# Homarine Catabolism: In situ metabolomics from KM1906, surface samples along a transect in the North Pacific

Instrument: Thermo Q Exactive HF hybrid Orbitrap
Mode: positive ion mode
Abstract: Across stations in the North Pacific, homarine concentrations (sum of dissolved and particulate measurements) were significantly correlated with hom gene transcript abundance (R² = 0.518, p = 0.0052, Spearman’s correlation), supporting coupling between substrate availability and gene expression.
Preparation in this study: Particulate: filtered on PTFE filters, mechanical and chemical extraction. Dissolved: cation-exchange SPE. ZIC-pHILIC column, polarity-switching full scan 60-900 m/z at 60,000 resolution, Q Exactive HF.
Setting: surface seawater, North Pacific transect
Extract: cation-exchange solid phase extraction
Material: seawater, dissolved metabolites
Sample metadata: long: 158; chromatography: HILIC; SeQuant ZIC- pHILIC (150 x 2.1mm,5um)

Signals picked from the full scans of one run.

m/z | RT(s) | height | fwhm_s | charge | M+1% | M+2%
170.118 | 254 | 1.4e4 | 7 | - | - | -
168.123 | 255 | 1.8e4 | 21 | - | - | -
201.074 | 255 | 1.7e4 | 34 | - | - | -
168.946 | 255 | 1.7e4 | 6 | - | - | -
150.091 | 255 | 1.6e4 | 10 | - | - | -
82.053 | 256 | 4.0e4 | 91 | - | - | -
154.050 | 256 | 2.2e4 | 38 | - | - | -
95.019 | 256 | 1.6e4 | 43 | - | - | -
154.123 | 256 | 1.6e4 | 19 | - | - | -
67.030 | 256 | 1.5e4 | 7 | - | - | -
71.069 | 257 | 2.4e4 | 151 | - | - | -
108.045 | 257 | 2.0e4 | 48 | - | - | -
160.023 | 257 | 1.9e4 | 65 | - | - | -
202.144 | 257 | 1.6e4 | 52 | - | - | -
165.139 | 258 | 1.9e4 | 88 | - | - | -
101.079 | 258 | 1.8e4 | 53 | - | - | -
153.077 | 258 | 1.6e4 | 7 | - | - | -
135.067 | 258 | 1.5e4 | 7 | - | - | -
198.149 | 259 | 1.7e4 | 24 | - | - | -
104.037 | 259 | 1.6e4 | 6 | - | - | -
136.062 | 260 | 2.1e4 | 10 | - | - | -
150.085 | 260 | 1.9e4 | 42 | - | - | -
356.881 | 260 | 1.8e4 | 28 | - | - | -
68.050 | 260 | 1.7e4 | 8 | - | - | -
109.065 | 260 | 1.7e4 | 28 | - | - | -
306.181 | 260 | 1.6e4 | 17 | - | - | -
112.051 | 261 | 4.3e4 | 47 | - | - | -
112.040 | 261 | 3.6e4 | 25 | - | - | -
139.075 | 261 | 2.2e4 | 7 | - | - | -
261.144 | 261 | 2.1e4 | 22 | - | - | -
258.279 | 261 | 1.5e4 | 12 | - | - | -
139.050 | 262 | 8.7e4 | 34 | - | - | -
428.276 | 262 | 1.8e4 | 24 | - | - | -
185.154 | 262 | 1.7e4 | 34 | - | - | -
164.107 | 262 | 1.6e4 | 8 | - | - | -
537.166 | 262 | 1.6e4 | 7 | - | - | -
212.165 | 262 | 1.5e4 | 24 | - | - | -
405.135 | 262 | 4.7e4 | 47 | - | - | -
218.936 | 262 | 2.5e4 | 98 | - | - | -
354.099 | 263 | 3.2e4 | 20 | - | - | -
278.903 | 263 | 3.2e4 | 44 | - | - | -
382.130 | 263 | 1.7e4 | 55 | - | - | -
316.188 | 263 | 1.6e4 | 6 | - | - | -
172.039 | 264 | 5.3e4 | 26 | - | - | -
105.045 | 264 | 3.7e4 | 145 | - | - | -
196.091 | 264 | 3.1e4 | 47 | - | - | -
432.238 | 264 | 1.7e4 | 10 | - | - | -
288.253 | 264 | 1.6e4 | 38 | - | - | -
235.108 | 264 | 1.6e4 | 14 | - | - | -
142.004 | 265 | 2.2e4 | 50 | - | - | -
216.160 | 265 | 1.6e4 | 21 | - | - | -
174.055 | 266 | 1.6e4 | 13 | - | - | -
259.169 | 266 | 1.6e4 | 7 | - | - | -
230.175 | 266 | 1.5e4 | 28 | - | - | -
197.129 | 266 | 1.5e4 | 8 | - | - | -
226.211 | 266 | 1.5e4 | 20 | - | - | -
68.050 | 268 | 1.9e4 | 23 | - | - | -
196.170 | 268 | 1.6e4 | 12 | - | - | -
456.883 | 268 | 1.5e4 | 6 | - | - | -
416.374 | 268 | 1.5e4 | 7 | - | - | -
337.330 | 268 | 1.5e4 | 9 | - | - | -
170.154 | 269 | 1.9e4 | 52 | - | - | -
104.037 | 269 | 1.7e4 | 8 | - | - | -
65.027 | 269 | 1.6e4 | 10 | - | - | -
186.149 | 271 | 2.3e4 | 40 | - | - | -
88.096 | 271 | 1.6e4 | 4 | - | - | -
183.102 | 271 | 1.6e4 | 8 | - | - | -
184.038 | 271 | 1.5e4 | 31 | - | - | -
171.138 | 272 | 3.5e4 | 139 | - | - | -
334.311 | 272 | 1.7e4 | 27 | - | - | -
384.157 | 273 | 2.9e4 | 40 | - | - | -
168.946 | 273 | 1.6e4 | 19 | - | - | -
262.238 | 273 | 1.5e4 | 22 | - | - | -
200.128 | 274 | 2.2e4 | 76 | - | - | -
186.066 | 274 | 1.9e4 | 48 | - | - | -
227.212 | 274 | 1.7e4 | 10 | - | - | -
113.060 | 275 | 2.2e4 | 27 | - | - | -
246.134 | 275 | 1.8e4 | 46 | - | - | -
432.238 | 275 | 1.7e4 | 10 | - | - | -
88.022 | 275 | 1.6e4 | 18 | - | - | -
258.170 | 275 | 1.5e4 | 23 | - | - | -
147.055 | 275 | 1.5e4 | 7 | - | - | -
264.160 | 275 | 2.1e4 | 52 | - | - | -
438.379 | 275 | 2.0e4 | 121 | - | - | -
208.181 | 275 | 1.8e4 | 70 | - | - | -
249.185 | 275 | 1.8e4 | 8 | - | - | -
382.877 | 275 | 1.7e4 | 22 | - | - | -
128.144 | 275 | 1.7e4 | 33 | - | - | -
166.086 | 275 | 1.7e4 | 6 | - | - | -
227.201 | 275 | 1.6e4 | 20 | - | - | -
416.373 | 275 | 1.5e4 | 11 | - | - | -
302.305 | 276 | 1.9e4 | 65 | - | - | -
227.309 | 277 | 1.9e4 | 26 | - | - | -
189.149 | 277 | 1.8e4 | 6 | - | - | -
399.251 | 277 | 1.6e4 | 8 | - | - | -
460.270 | 277 | 1.5e4 | 28 | - | - | -
140.071 | 278 | 4.5e4 | 28 | - | - | -
357.099 | 278 | 3.1e4 | 100 | - | - | -
164.107 | 278 | 1.8e4 | 6 | - | - | -
199.049 | 279 | 2.3e4 | 85 | - | - | -
